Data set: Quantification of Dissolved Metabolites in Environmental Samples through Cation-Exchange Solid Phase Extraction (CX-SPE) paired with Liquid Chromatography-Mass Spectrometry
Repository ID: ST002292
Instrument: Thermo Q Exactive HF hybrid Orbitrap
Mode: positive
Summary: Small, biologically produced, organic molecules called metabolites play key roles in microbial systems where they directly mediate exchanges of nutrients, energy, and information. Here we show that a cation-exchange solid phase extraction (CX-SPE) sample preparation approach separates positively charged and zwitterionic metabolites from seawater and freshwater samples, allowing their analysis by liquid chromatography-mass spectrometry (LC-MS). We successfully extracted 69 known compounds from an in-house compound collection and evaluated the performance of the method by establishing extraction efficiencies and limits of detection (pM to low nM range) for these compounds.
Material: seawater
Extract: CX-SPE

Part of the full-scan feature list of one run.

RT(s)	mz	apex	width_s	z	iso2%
183	167.093	2.9e4	39	-	-
183	532.439	2.7e4	27	-	-
183	84.045	2.6e4	6	-	-
183	179.118	2.3e4	7	-	-
183	289.176	2.1e4	12	-	-
183	105.074	1.7e4	17	-	-
184	148.097	4.6e4	20	-	-
184	608.120	3.7e4	5	-	-
184	156.044	2.7e4	6	-	-
184	196.097	2.4e4	10	-	-
185	167.045	1.8e4	5	-	-
185	238.097	1.2e5	10	-	-
185	105.045	1.1e5	9	-	-
185	188.128	2.5e4	5	-	-
185	88.051	2.5e4	153	-	-
185	96.058	2.3e4	14	-	-
185	108.056	2.3e4	7	-	-
185	182.118	2.2e4	10	-	-
185	88.022	1.9e4	11	-	-
185	127.050	1.8e4	6	-	-
187	173.092	5.2e4	23	-	-
187	436.343	2.8e4	138	-	-
187	302.305	4.1e4	186	-	-
187	165.955	3.7e4	8	-	-
187	475.298	2.9e4	32	-	-
187	198.185	2.4e4	47	-	-
188	93.045	8.8e4	67	-	-
188	131.075	6.7e4	15	-	-
188	312.276	4.6e4	59	-	-
188	377.042	3.7e4	7	-	-
188	344.228	2.4e4	8	-	-
188	240.123	1.9e4	13	-	-
189	175.039	9.3e4	13	-	-
189	155.087	3.3e4	39	-	-
189	220.133	2.6e4	79	-	-
189	288.144	2.3e4	18	-	-
189	411.048	1.7e4	18	-	-
190	227.212	9.1e4	405	-	-
190	316.176	3.2e4	45	-	-
190	126.086	2.9e4	180	-	-
190	225.123	2.4e4	82	-	-
190	189.124	2.2e4	22	-	-
190	164.107	2.1e4	14	-	-
190	224.092	2.1e4	17	-	-
190	82.946	1.7e4	11	-	-
191	153.090	8.1e4	113	-	-
191	236.082	2.7e4	33	-	-
191	224.128	2.6e4	12	-	-
191	314.180	2.2e4	13	-	-
191	113.084	1.7e4	11	-	-
191	406.057	1.7e4	23	-	-
192	294.033	2.4e4	39	-	-
192	163.087	1.8e4	8	-	-
193	126.078	3.7e4	37	-	-
193	452.322	2.2e4	16	-	-
193	151.033	2.1e4	16	-	-
193	206.081	2.0e4	16	-	-
193	385.197	2.0e4	12	-	-
193	196.097	1.9e4	11	-	-
193	167.045	1.9e4	12	-	-
193	182.118	1.7e4	8	-	-
194	251.055	2.0e4	32	-	-
194	212.165	1.7e4	11	-	-
195	411.260	2.7e4	95	-	-
195	403.234	2.5e4	20	-	-
195	540.535	2.3e4	19	-	-
195	308.197	2.3e4	28	-	-
195	227.184	2.1e4	21	-	-
195	168.065	1.7e4	6	-	-
196	157.170	1.8e4	17	-	-
197	156.066	3.7e4	24	-	-
197	179.118	2.6e4	14	-	-
197	229.199	2.4e4	36	-	-
197	141.139	2.1e4	28	-	-
197	209.129	2.1e4	14	-	-
197	294.134	1.9e4	21	-	-
198	184.097	1.9e4	30	-	-
199	346.154	3.7e4	22	-	-
199	188.128	3.3e4	20	-	-
199	141.102	2.7e4	53	-	-
199	211.108	2.2e4	25	-	-
199	202.108	2.2e4	26	-	-
199	100.087	2.2e4	70	-	-
199	708.512	2.2e4	10	-	-
200	140.118	3.0e4	127	-	-
200	122.043	2.9e4	40	-	-
200	110.080	2.0e4	16	-	-
200	277.155	1.7e4	10	-	-
201	181.061	3.3e4	11	-	-
201	121.029	2.8e4	186	-	-
201	212.901	2.8e4	110	-	-
201	124.112	2.5e4	6	-	-
201	536.165	2.0e4	18	-	-
201	247.166	2.0e4	16	-	-
201	315.039	1.9e4	7	-	-
201	151.012	1.8e4	7	-	-
201	89.060	1.7e4	6	-	-
202	274.012	2.3e4	14	-	-
202	243.134	2.2e4	39	-	-
202	218.211	2.2e4	6	-	-
